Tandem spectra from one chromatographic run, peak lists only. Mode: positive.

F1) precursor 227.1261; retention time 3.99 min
105.073:7.8; 148.105:5.0; 163.933:7.8; 167.072:7.6; 181.953:10.3;
187.957:7.3; 198.976:4.8; 203.101:5.0; 204.971:4.6; 209.156:11.2;
219.075:7.3; 227.122:100.0

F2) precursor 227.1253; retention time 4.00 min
128.947:14.5; 158.984:8.0; 167.104:6.8; 168.947:10.0; 182.945:7.4;
186.956:5.8; 189.910:5.5; 195.093:7.1; 197.051:7.7; 205.014:11.3;
211.125:8.4; 227.127:100.0

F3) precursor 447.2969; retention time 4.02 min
81.031:7.2; 89.059:8.0; 145.025:5.9; 147.120:12.1; 149.937:6.4;
158.121:7.7; 175.022:4.1; 181.045:4.6; 245.027:6.7; 247.152:5.9;
253.161:4.1; 277.136:6.2; 277.988:9.5; 279.173:6.7; 343.822:8.2;
359.247:4.6; 362.941:8.0; 373.828:7.5; 377.193:5.4; 384.199:4.4;
408.008:7.7; 408.729:6.4; 428.299:4.1; 443.212:6.2; 444.986:5.4;
445.215:4.4; 447.292:100.0

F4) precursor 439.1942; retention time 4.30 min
79.057:7.3; 86.097:10.1; 111.059:11.1; 121.061:7.9; 164.930:10.8;
175.115:8.5; 185.995:7.9; 198.051:8.9; 217.165:5.1; 224.926:6.0;
288.282:7.9; 288.917:10.8; 289.978:5.1; 317.137:6.6; 319.089:5.4;
319.150:9.2; 320.198:6.0; 345.081:5.4; 357.253:9.8; 362.185:9.8;
368.890:6.6; 379.133:7.6; 379.180:20.6; 397.083:10.8; 397.746:8.5;
401.234:5.4; 406.997:13.9; 413.987:7.3; 437.175:7.9; 437.249:8.9;
439.193:100.0

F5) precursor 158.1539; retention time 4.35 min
102.093:7.7; 105.031:7.2; 106.990:6.6; 125.004:7.7; 131.971:4.7;
139.109:6.4; 140.112:8.0; 146.958:8.8; 158.156:100.0

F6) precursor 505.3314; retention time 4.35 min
95.086:9.7; 165.084:6.3; 203.179:10.0; 236.987:7.2; 245.111:6.6;
280.081:7.2; 307.271:9.1; 339.212:9.4; 354.837:5.0; 361.092:8.1;
399.080:6.3; 419.441:9.1; 442.214:6.9; 462.854:7.5; 476.175:5.6;
503.266:10.0; 505.332:100.0

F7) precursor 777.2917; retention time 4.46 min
131.070:5.2; 168.199:7.0; 169.003:5.9; 176.073:9.8; 215.025:5.2;
232.127:8.8; 253.148:10.9; 286.054:7.0; 292.832:12.7; 386.102:5.7;
395.232:5.2; 403.207:5.9; 438.127:6.7; 444.173:5.2; 463.195:6.2;
480.160:7.2; 486.208:5.7; 500.816:6.5; 506.524:7.8; 562.196:5.2;
572.343:5.9; 592.306:6.5; 603.267:5.4; 608.980:6.5; 650.073:5.9;
663.052:5.4; 676.068:8.3; 676.911:7.2; 683.008:5.9; 699.328:11.6;
736.413:8.5; 756.298:7.2; 769.304:6.5; 773.334:7.0; 775.350:5.7;
777.291:100.0

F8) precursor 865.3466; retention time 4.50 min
123.081:10.9; 135.080:8.2; 216.029:7.3; 271.098:10.0; 282.090:8.5;
298.051:9.1; 308.940:5.7; 325.132:6.3; 339.226:7.6; 385.090:14.2;
386.092:12.7; 387.101:6.6; 391.151:8.5; 405.231:9.1; 507.264:10.0;
526.268:6.3; 552.533:5.7; 557.992:6.3; 623.977:7.6; 673.312:7.3;
702.278:9.7; 704.334:6.9; 722.003:6.9; 778.445:6.6; 800.526:6.3;
806.806:6.9; 817.437:6.9; 823.973:7.9; 835.645:8.8; 837.772:5.7;
861.402:26.3; 862.044:6.9; 862.118:11.5; 862.392:11.8; 863.393:7.9;
865.343:100.0

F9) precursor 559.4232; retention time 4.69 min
117.091:58.8; 120.088:16.2; 147.032:13.2; 174.198:16.9; 175.133:100.0;
175.222:23.5; 201.140:13.2; 229.078:19.1; 233.172:39.0; 234.173:14.0;
239.151:16.2; 244.895:17.7; 246.193:14.7; 248.921:15.4; 264.917:16.9;
277.003:16.9; 288.764:18.4; 291.222:40.4; 321.039:18.4; 338.862:15.4;
349.258:36.0; 355.176:25.7; 386.881:19.1; 388.277:14.7; 402.980:15.4;
407.211:27.9; 407.972:13.2; 449.981:16.9; 463.893:12.5; 510.975:19.1;
524.017:17.7; 536.019:20.6; 541.392:52.9; 542.413:55.9; 557.300:20.6;
557.381:16.9

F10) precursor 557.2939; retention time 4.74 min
117.094:12.9; 131.056:3.0; 141.033:4.0; 142.024:3.1; 154.989:2.1;
160.909:2.6; 175.087:5.6; 216.134:3.4; 230.138:2.6; 231.156:2.6;
266.904:3.9; 270.942:3.8; 345.188:3.4; 356.199:3.0; 369.166:2.9;
371.165:4.1; 387.171:2.1; 471.112:3.0; 475.474:4.1; 477.230:4.1;
477.314:3.0; 479.029:2.4; 496.081:3.8; 509.175:3.4; 517.106:2.6;
521.156:2.8; 524.502:2.6; 541.070:3.3; 541.391:7.1; 542.399:8.0;
555.147:2.5; 555.229:7.8; 555.299:4.1; 555.384:5.4; 557.295:100.0

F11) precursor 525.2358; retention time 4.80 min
81.065:9.1; 88.040:10.1; 145.108:7.6; 161.075:9.1; 171.102:10.4;
203.148:6.3; 204.017:9.4; 210.187:9.1; 217.066:7.2; 221.103:8.2;
230.252:8.5; 247.038:7.2; 260.937:6.9; 263.926:6.3; 269.162:6.9;
270.146:10.4; 271.181:6.6; 277.048:7.2; 308.194:9.4; 313.175:7.9;
338.030:8.8; 343.229:7.6; 347.146:8.2; 351.956:6.6; 388.795:6.6;
405.183:12.0; 423.194:6.3; 459.012:6.9; 467.200:6.9; 467.781:9.4;
474.965:8.2; 482.070:9.4; 500.202:7.2; 523.183:7.9; 523.269:6.9;
525.232:100.0

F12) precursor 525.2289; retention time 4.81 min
95.047:8.9; 114.069:9.8; 121.063:6.5; 143.089:8.0; 145.098:10.9;
172.996:6.2; 184.076:7.1; 203.131:7.4; 210.111:7.4; 219.060:8.0;
243.134:7.7; 274.122:6.2; 285.145:12.1; 310.097:8.9; 310.187:9.8;
325.201:8.0; 345.168:9.8; 377.005:9.5; 378.715:8.0; 389.200:6.5;
403.906:5.9; 405.155:6.2; 405.203:8.9; 407.101:5.9; 429.903:9.5;
459.348:6.5; 463.009:13.3; 464.178:6.2; 480.967:8.0; 483.013:6.5;
490.774:6.5; 500.831:6.2; 501.072:13.6; 523.215:6.8; 523.288:6.5;
525.233:100.0

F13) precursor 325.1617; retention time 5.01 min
123.117:16.7; 133.085:4.8; 133.107:5.8; 141.124:4.1; 145.098:4.8;
181.036:5.2; 183.138:3.7; 195.130:6.1; 224.197:5.2; 251.206:8.0;
263.163:7.4; 265.103:7.4; 265.136:10.0; 266.140:3.7; 267.143:4.5;
292.048:7.8; 300.147:7.6; 307.228:3.9; 309.228:6.1; 317.195:5.8;
323.184:56.9; 323.233:6.1; 325.164:100.0

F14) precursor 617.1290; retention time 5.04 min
185.947:20.4; 212.916:64.3; 227.927:23.1; 229.925:22.2; 230.926:23.1;
232.923:38.0; 244.939:29.0; 245.940:76.5; 248.918:25.8; 263.947:28.5;
267.942:46.1; 268.979:27.1; 269.935:57.9; 274.933:29.9; 285.953:34.4;
287.948:23.5; 288.928:22.6; 289.945:49.3; 309.950:28.1; 331.955:60.2;
332.957:26.2; 349.965:25.3; 351.961:21.3; 352.950:56.1; 373.965:19.9;
391.971:32.1; 393.971:58.8; 413.974:43.9; 415.973:28.1; 455.988:33.9;
475.999:47.5; 477.984:47.1; 497.279:20.8; 540.004:100.0; 558.016:20.4;
617.133:85.1

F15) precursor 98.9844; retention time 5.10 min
82.066:3.4; 87.003:2.9; 98.984:100.0

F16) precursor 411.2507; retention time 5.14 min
79.052:4.8; 91.050:3.5; 95.086:5.1; 97.098:6.9; 149.134:16.3;
150.137:6.7; 151.856:3.5; 152.910:4.3; 198.134:3.5; 217.121:3.5;
225.054:3.7; 231.107:2.7; 243.076:3.2; 246.922:3.8; 280.205:2.6;
289.152:3.2; 290.186:3.0; 291.153:3.8; 292.029:3.0; 322.198:6.2;
335.213:4.2; 336.295:3.7; 349.203:13.7; 350.202:4.6; 351.169:7.0;
352.138:4.2; 356.886:4.3; 385.097:5.0; 391.192:3.8; 405.165:3.8;
407.135:2.7; 409.186:3.2; 409.218:22.8; 409.257:3.8; 409.322:3.5;
411.254:100.0

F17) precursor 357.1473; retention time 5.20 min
91.053:7.6; 156.140:7.9; 161.009:8.2; 202.113:6.1; 225.189:7.6;
240.222:5.2; 275.235:7.6; 282.976:8.5; 314.185:5.2; 317.143:8.5;
331.320:7.0; 333.205:6.1; 338.368:11.8; 339.238:4.8; 355.232:9.1;
357.145:100.0

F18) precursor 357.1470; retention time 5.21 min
79.055:11.9; 91.042:9.4; 107.083:5.3; 134.071:9.1; 167.140:5.0;
174.094:6.0; 192.097:6.6; 194.953:9.1; 220.109:6.0; 246.954:6.0;
281.198:9.4; 292.150:7.8; 297.170:11.0; 310.856:11.3; 315.125:8.8;
346.027:8.5; 348.048:8.8; 355.250:9.1; 357.146:100.0

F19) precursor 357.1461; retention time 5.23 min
77.003:9.3; 91.057:11.9; 133.108:10.3; 159.026:9.6; 229.129:6.4;
268.072:7.1; 321.225:6.8; 332.996:12.5; 333.220:7.1; 355.218:5.5;
357.145:100.0

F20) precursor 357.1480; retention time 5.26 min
81.070:6.7; 93.070:8.3; 157.033:15.0; 157.073:5.2; 179.143:6.4;
199.077:4.0; 215.087:4.5; 219.862:6.2; 224.895:4.0; 233.149:5.9;
241.000:5.9; 241.092:5.5; 243.004:8.1; 260.000:4.5; 276.887:7.1;
278.883:5.5; 284.873:5.0; 295.169:4.3; 296.228:4.8; 297.198:5.5;
314.184:5.5; 321.220:5.0; 332.204:8.3; 335.016:5.9; 340.247:6.7;
341.357:5.7; 355.253:12.4; 357.150:100.0

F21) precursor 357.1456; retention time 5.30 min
91.056:5.7; 94.070:4.8; 121.102:12.0; 146.105:3.4; 148.130:5.2;
159.040:7.3; 163.145:3.1; 166.028:3.8; 171.016:4.2; 175.116:5.5;
179.181:6.5; 189.165:3.4; 232.079:5.0; 253.033:5.3; 266.147:3.6;
269.189:3.2; 295.167:3.6; 299.267:5.7; 315.200:5.9; 321.220:3.1;
332.219:3.1; 339.199:3.1; 341.251:5.5; 342.148:6.1; 355.207:5.9;
355.248:24.0; 357.150:100.0

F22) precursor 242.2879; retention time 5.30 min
87.043:4.3; 125.093:4.2; 202.213:4.5; 207.966:4.0; 211.118:5.1;
227.201:8.3; 242.285:100.0

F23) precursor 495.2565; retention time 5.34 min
87.045:21.4; 89.057:11.3; 105.075:15.0; 134.104:12.0; 136.124:10.2;
147.116:13.2; 156.072:10.2; 163.116:13.5; 175.152:41.7; 176.153:11.3;
177.136:9.0; 203.131:22.2; 210.129:15.8; 213.100:10.2; 235.116:10.2;
277.005:7.9; 278.010:9.0; 317.173:15.8; 325.033:14.3; 375.215:19.2;
377.200:17.3; 415.224:25.2; 420.189:9.8; 423.327:8.6; 435.237:12.4;
436.239:10.9; 437.223:24.4; 439.163:11.3; 445.126:8.3; 447.116:20.7;
456.220:8.3; 493.110:11.3; 493.189:9.4; 493.258:13.9; 493.295:9.8;
495.262:100.0

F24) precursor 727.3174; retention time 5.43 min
81.070:6.7; 91.045:8.0; 115.956:7.6; 117.068:8.3; 125.095:6.7;
155.084:6.7; 156.093:8.3; 158.104:8.0; 167.086:18.0; 177.100:13.1;
183.115:8.3; 200.141:8.3; 201.125:7.3; 225.168:15.9; 243.171:8.3;
248.055:12.5; 277.239:10.7; 278.165:8.6; 285.153:6.7; 285.187:11.3;
299.269:9.8; 315.212:9.8; 317.182:10.7; 354.170:8.3; 419.219:7.0;
425.208:7.0; 526.278:8.6; 576.796:8.3; 607.279:10.7; 645.343:7.6;
665.295:8.0; 667.292:22.6; 668.299:9.5; 703.306:9.2; 725.327:14.1;
727.321:100.0

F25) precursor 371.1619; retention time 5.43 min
120.088:4.8; 138.130:5.1; 141.127:9.0; 152.999:7.6; 169.119:7.1;
200.030:6.8; 216.967:7.1; 222.135:5.9; 225.098:5.1; 258.099:7.1;
276.984:8.2; 313.175:7.1; 315.239:7.1; 327.195:5.4; 336.293:5.9;
346.211:7.3; 369.192:5.6; 371.160:100.0

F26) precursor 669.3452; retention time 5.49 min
80.054:6.6; 131.085:6.6; 132.105:6.6; 159.107:8.4; 173.006:6.9;
175.111:6.1; 196.064:6.9; 273.274:6.3; 287.215:8.9; 295.018:6.9;
299.153:6.1; 335.229:6.6; 339.102:7.5; 339.250:7.8; 348.222:6.3;
356.282:8.1; 357.106:5.8; 357.145:100.0; 358.151:27.7; 359.123:8.6;
375.050:6.6; 375.154:19.6; 376.156:7.5; 378.159:6.6; 378.213:7.2;
394.199:8.4; 398.163:8.4; 432.249:5.8; 458.210:7.2; 551.312:6.3;
569.286:6.9; 597.242:6.9; 621.998:7.2; 661.652:5.8; 665.368:10.1;
667.307:13.3

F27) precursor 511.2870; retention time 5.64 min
96.061:9.4; 98.984:8.0; 142.025:7.5; 148.123:6.4; 149.133:9.4;
173.016:8.8; 175.147:10.2; 181.101:7.5; 183.092:5.0; 187.150:6.9;
206.971:8.8; 222.971:5.2; 243.217:10.8; 249.102:6.4; 254.982:5.2;
283.106:5.8; 318.151:8.6; 333.854:5.0; 335.965:5.8; 362.273:5.0;
363.024:6.4; 369.353:8.6; 371.166:6.4; 389.228:5.8; 391.208:5.2;
393.196:6.1; 403.197:5.0; 438.196:7.5; 457.500:6.6; 465.259:5.5;
487.196:6.6; 490.194:5.2; 493.387:6.4; 509.261:14.6; 509.309:5.5;
511.288:100.0

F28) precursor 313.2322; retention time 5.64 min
93.072:5.4; 95.052:10.9; 102.074:8.2; 125.092:8.5; 133.085:8.5;
157.824:15.0; 175.097:8.5; 212.142:9.9; 220.019:7.5; 237.222:7.5;
241.878:7.5; 279.233:17.0; 294.220:19.0; 297.250:8.5; 302.261:8.8;
311.126:18.0; 311.215:5.8; 313.235:100.0

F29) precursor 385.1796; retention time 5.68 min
98.988:9.2; 118.088:8.3; 159.116:8.9; 177.030:6.7; 256.005:6.4;
284.957:10.2; 316.922:7.0; 342.220:5.4; 353.814:5.1; 360.228:8.0;
361.241:9.6; 367.270:8.6; 383.165:10.2; 383.284:6.7; 383.336:10.8;
385.181:100.0

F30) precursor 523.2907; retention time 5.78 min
119.088:6.9; 133.103:8.1; 135.122:15.9; 140.072:9.5; 140.098:10.7;
149.136:8.7; 161.133:9.0; 173.081:6.6; 184.073:9.0; 198.965:6.4;
202.168:6.4; 203.178:23.1; 213.054:8.7; 263.217:9.2; 319.196:9.0;
323.225:14.7; 342.060:9.8; 384.261:6.4; 398.163:6.9; 400.211:6.9;
405.263:6.4; 406.224:7.2; 424.195:6.9; 427.102:7.2; 443.266:8.1;
451.080:8.4; 459.164:8.4; 460.816:7.8; 463.254:17.1; 464.274:7.5;
465.243:9.2; 476.094:7.8; 476.152:7.8; 476.957:11.0; 499.182:13.6;
523.290:100.0

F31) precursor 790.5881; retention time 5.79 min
117.090:67.7; 123.082:28.1; 123.116:24.0; 131.082:26.0; 133.085:24.0;
171.063:25.0; 175.132:60.4; 177.104:29.2; 181.954:38.5; 215.125:30.2;
243.090:25.0; 251.050:37.5; 302.162:33.3; 341.218:41.7; 361.096:31.2;
371.152:26.0; 419.776:26.0; 430.256:26.0; 435.162:30.2; 437.199:31.2;
439.169:22.9; 440.142:22.9; 441.177:22.9; 443.053:22.9; 499.251:26.0;
515.086:44.8; 591.833:22.9; 627.930:29.2; 628.383:26.0; 670.344:27.1;
675.304:25.0; 693.066:30.2; 711.086:27.1; 749.351:25.0; 773.577:29.2;
790.597:100.0

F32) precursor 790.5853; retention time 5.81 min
104.062:9.3; 117.093:35.3; 131.089:7.6; 159.121:8.6; 197.120:8.6;
216.986:13.5; 233.180:8.0; 245.109:10.0; 251.187:10.4; 279.151:9.3;
353.176:10.4; 371.168:11.1; 372.178:10.0; 381.115:8.3; 389.258:10.0;
414.163:12.5; 471.288:9.3; 527.212:9.3; 556.285:8.0; 575.118:10.4;
583.285:9.3; 597.069:7.6; 611.371:10.7; 612.224:9.3; 634.912:11.1;
666.296:9.3; 679.481:7.6; 733.366:17.3; 751.015:10.7; 751.323:8.0;
773.594:9.3; 776.310:8.0; 787.663:8.3; 788.017:8.6; 789.005:15.2;
790.595:100.0

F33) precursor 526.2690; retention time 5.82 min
81.073:10.0; 85.051:13.1; 107.084:14.1; 121.102:10.0; 147.113:24.1;
161.137:11.3; 163.152:10.7; 173.109:12.0; 203.180:16.5; 204.184:8.6;
229.189:10.3; 248.119:8.2; 249.168:8.6; 250.293:10.3; 263.198:11.3;
345.133:10.3; 345.203:21.0; 345.236:8.6; 375.189:10.7; 393.346:8.6;
395.112:10.3; 397.251:16.5; 405.223:61.1; 450.777:10.0; 459.058:11.0;
465.246:85.9; 466.249:22.0; 468.245:9.6; 508.913:9.3; 511.391:13.4;
519.806:10.3; 523.253:10.3; 523.289:42.3; 524.024:11.7; 524.278:26.8;
526.269:100.0

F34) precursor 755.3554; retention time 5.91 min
121.099:10.8; 128.025:9.1; 133.085:10.1; 142.027:9.8; 156.091:9.8;
168.095:10.1; 169.124:9.1; 171.119:9.1; 175.150:10.4; 187.147:11.1;
197.138:9.1; 207.133:9.8; 210.115:12.1; 219.084:8.8; 226.169:9.1;
236.237:9.8; 254.207:12.1; 263.135:10.4; 273.048:12.5; 276.998:10.1;
297.241:9.1; 313.216:23.2; 371.172:11.1; 454.266:10.8; 456.249:9.1;
475.005:9.8; 572.386:9.1; 573.312:12.8; 635.301:28.0; 695.324:36.4;
696.313:12.5; 707.765:12.8; 752.919:11.1; 753.365:23.9; 753.581:11.5;
755.348:100.0

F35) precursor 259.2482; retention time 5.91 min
107.927:9.6; 193.968:6.4; 197.134:5.9; 212.242:7.4; 230.248:100.0;
231.025:6.7; 231.253:11.6; 232.246:5.4; 240.232:20.9; 240.262:5.4;
241.233:10.6; 241.264:4.7; 259.248:29.8

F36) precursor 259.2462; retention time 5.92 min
86.063:25.0; 114.122:12.2; 172.991:15.3; 200.057:14.3; 212.237:19.9;
213.239:11.7; 230.245:100.0; 231.250:15.8; 232.256:32.1; 240.237:49.5;
259.249:63.3

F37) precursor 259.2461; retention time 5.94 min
86.105:3.8; 212.238:5.9; 230.249:100.0; 231.252:13.0; 240.230:30.3;
241.237:3.1; 259.248:22.1

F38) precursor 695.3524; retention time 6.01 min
101.061:7.2; 121.067:6.7; 144.088:7.2; 147.110:7.7; 161.137:6.7;
177.119:9.4; 199.150:6.4; 210.121:7.9; 225.162:6.7; 253.192:7.2;
255.217:6.7; 256.218:6.7; 279.242:8.2; 284.297:9.2; 309.206:6.4;
326.300:15.6; 386.179:8.2; 398.660:7.7; 500.387:6.7; 517.267:16.1;
536.298:7.4; 552.534:100.0; 553.539:45.8; 554.536:23.5; 575.023:8.4;
575.298:9.4; 599.120:9.2; 635.344:12.4; 636.342:10.6; 637.320:12.4;
651.167:7.4; 693.320:9.4; 693.424:16.8; 693.545:19.6; 693.703:7.2;
695.354:57.4

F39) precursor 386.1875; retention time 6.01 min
121.101:45.9; 133.063:39.4; 133.104:41.0; 279.229:27.9; 291.116:34.4;
367.202:42.6; 367.263:37.7; 386.186:100.0

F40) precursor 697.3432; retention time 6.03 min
83.086:4.7; 122.067:6.9; 133.102:6.8; 184.076:8.1; 187.146:10.1;
232.125:4.8; 244.956:7.7; 254.283:8.4; 270.842:5.0; 283.285:5.0;
298.671:6.3; 323.204:5.6; 354.074:4.8; 363.237:4.7; 385.196:6.0;
419.194:4.7; 441.173:4.7; 455.279:5.2; 517.279:9.2; 518.289:7.6;
535.531:5.5; 552.533:29.2; 553.536:23.2; 554.562:5.3; 577.010:5.0;
577.284:6.1; 593.435:6.3; 595.809:5.2; 599.107:7.1; 635.340:7.9;
637.327:21.9; 693.548:10.5; 694.326:5.2; 695.363:33.0; 695.523:7.4;
697.344:100.0

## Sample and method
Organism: Homo sapiens
Acquired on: maXis
Study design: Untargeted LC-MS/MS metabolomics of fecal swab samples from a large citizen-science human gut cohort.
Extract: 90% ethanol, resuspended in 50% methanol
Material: feces
Data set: AmericanGut3K dataset
